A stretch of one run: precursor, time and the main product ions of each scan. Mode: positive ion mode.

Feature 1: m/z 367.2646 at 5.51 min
367.2645	100
322.3107	64
321.2983	7
323.3138	3
95.0858	3
81.0702	3
109.1012	3
69.0703	2
57.0705	2
83.0863	2
97.1018	2
86.0971	2
71.0864	2
123.1174	2
121.1019	2
135.1175	1

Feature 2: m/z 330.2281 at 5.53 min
171.0143	100
239.1132	41
307.2116	19
155.0193	18
153.0036	12
223.1186	10
95.0161	9
221.1027	7
172.0142	5
240.1138	3
308.2142	2
97.0128	2
289.2008	2

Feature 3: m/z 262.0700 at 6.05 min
262.0736	100
234.0789	22
171.0141	11
219.0917	8
235.0863	8
239.1141	3
200.1283	3
155.0189	2
233.0714	2
149.0473	2
103.0416	2
200.1649	2
205.0763	1
153.0033	1
132.0443	1
79.0420	1
112.0868	1
206.0845	1
104.0495	1
104.0257	1

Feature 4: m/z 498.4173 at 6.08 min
171.0142	100
87.0442	23
155.0192	22
239.1131	15
475.4000	15
153.0035	13
391.3057	7
223.1185	5
172.0140	4
59.0497	3
221.1021	3
476.4033	2

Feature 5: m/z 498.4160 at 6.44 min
171.0142	100
87.0443	33
155.0193	21
239.1132	17
475.3998	13
153.0035	13
391.3060	8
223.1177	5
59.0497	4
172.0138	4
221.1025	3
476.4019	3
407.3000	2
137.0085	2

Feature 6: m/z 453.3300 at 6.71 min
187.0367	100
453.3353	22
89.0599	11
57.0705	4
57.0342	4
278.2138	3
71.0863	3
168.9310	3
87.0444	3
188.0379	3
169.0466	2
274.8795	2
59.0496	2
315.8733	2
90.0141	2

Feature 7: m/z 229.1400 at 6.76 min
188.1064	100
147.0667	43
187.0982	33
106.0402	19
147.0794	18
165.0080	7
130.9666	7
95.0856	7
206.1044	6
189.1107	6
119.9754	6
165.9630	5
146.0717	5
167.0069	5
165.0902	4
106.0527	4
109.1015	4
162.9931	4
184.1337	4
121.9731	4
116.9518	3
65.0263	3
163.9652	2
161.0822	2
67.0547	2
120.0557	2

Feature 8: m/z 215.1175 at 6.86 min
173.0825	100
174.0904	84
133.0638	43
132.0557	25
92.0371	19
150.1030	17
134.0717	14
68.0501	11
175.0993	11
122.0717	9
192.0194	9
188.1057	8
176.1060	6
200.0930	6
148.0872	5
187.0975	5
159.0666	5
215.1207	5
136.0872	3
95.0857	3
165.0536	3
107.0604	3
93.0448	3
106.0529	3
147.0669	3
188.0914	3
81.0452	3
91.0291	3

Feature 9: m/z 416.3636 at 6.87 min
151.0756	100
416.3647	76
191.1067	31
150.0678	23
152.0827	10
164.0836	7
177.0909	3
120.0892	3
337.2907	2
336.2870	2
354.3009	2
110.0715	2
119.0855	2

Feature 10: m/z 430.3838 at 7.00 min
311.2938	100
430.3852	54
165.0912	46
164.0832	18
57.0704	8
297.2176	7
205.1225	5
81.0702	4
368.2802	3
312.2984	3
69.0704	3
71.0857	3
109.1013	2
370.2323	2
171.0134	2
158.9637	2
163.1119	2

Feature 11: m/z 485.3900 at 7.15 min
485.3853	100
185.0298	79
171.0140	32
167.0195	12
169.0350	11
155.0190	7
186.0296	3
153.0037	3
133.0857	2
183.0504	2
457.8236	2
221.1037	2
403.7812	2
360.7368	2
332.7686	2
83.0862	2

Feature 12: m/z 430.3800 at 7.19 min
165.0912	100
430.3817	72
311.2939	54
164.0834	33
205.1223	10
90.9766	8
166.0945	6
163.1120	6
226.9517	5
158.9642	5
57.0704	5
312.2966	4
71.0859	4
149.0965	2
137.0963	2
136.0885	2

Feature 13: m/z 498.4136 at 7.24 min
171.0142	100
87.0443	31
155.0193	19
239.1132	18
475.4005	15
153.0036	14
391.3064	8
172.0138	6
59.0496	5
223.1181	5
221.1033	3
476.4024	3
407.3009	2
194.0298	2
447.3478	2
90.9769	2

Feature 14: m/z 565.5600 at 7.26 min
282.2787	100
310.3097	99
309.3261	32
281.2946	32
327.3363	26
299.3051	21
59.0496	14
311.3142	12
565.5682	8
283.2823	7
87.0442	3
95.0858	3
177.1119	2
57.0705	2

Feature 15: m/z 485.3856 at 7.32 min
485.3850	100
185.0298	87
171.0142	31
169.0352	16
167.0187	11
155.0193	9
153.0035	6
221.1037	2
186.0308	2

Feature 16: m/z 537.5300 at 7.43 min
282.2787	100
281.2950	31
299.3054	23
283.2834	8
537.5331	6
299.0610	3

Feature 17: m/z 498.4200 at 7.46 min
171.0141	100
87.0443	33
155.0192	20
239.1132	17
475.3995	15
153.0034	12
391.3062	7
223.1181	5
59.0496	4
221.1032	3
172.0138	3
90.9766	3
226.9524	3
158.9648	3

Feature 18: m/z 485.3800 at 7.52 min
485.3846	100
185.0299	95
171.0145	32
167.0194	18
169.0349	13
155.0196	9
153.0035	3
186.0316	3
457.2435	2
221.1026	2
181.1274	2
64.9780	2
304.9083	2
218.1917	2

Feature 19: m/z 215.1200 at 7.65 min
173.0824	100
174.0905	65
133.0637	32
132.0559	18
134.0716	16
92.0370	12
175.0982	12
150.1027	11
68.0499	7
159.0671	7
192.0195	6
122.0715	6
188.1065	6
200.0936	6
187.0981	5
176.1065	5
91.0294	5
147.0669	5
146.0716	5
95.0858	3
192.0027	3
97.0764	3
81.0450	3
215.1193	3
93.0449	2
107.0607	2
161.0820	2
149.0823	2

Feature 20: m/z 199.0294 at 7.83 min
125.0027	100
158.0032	44
106.9921	43
176.0136	31
97.0078	17
128.9509	11
115.9643	9
146.9616	8
74.0968	5
117.9597	5
148.9772	4
135.9456	4
133.9757	3
78.9973	3
148.0186	3
158.9615	3
153.9566	2
130.0083	2
130.9665	2

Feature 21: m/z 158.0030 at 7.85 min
125.0027	100
106.9921	39
97.0077	37
115.9642	10
78.9973	6
117.9596	6
133.9751	4
128.9508	4
55.9350	3
74.9380	3
148.0186	3
146.9614	3
135.9702	2

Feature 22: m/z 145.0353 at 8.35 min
122.0193	100
84.9599	77
121.9662	24
102.9703	19
120.9809	10
97.0076	7
62.9295	4
56.9654	3
103.9558	3
85.9631	2

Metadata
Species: Homo sapiens
Acquired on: Q Exactive
Run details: material: standard mix of compounds; run type: standard; method: C18 positive ESI, Q Exactive
Dataset: Amerindians UrbanizationGradient
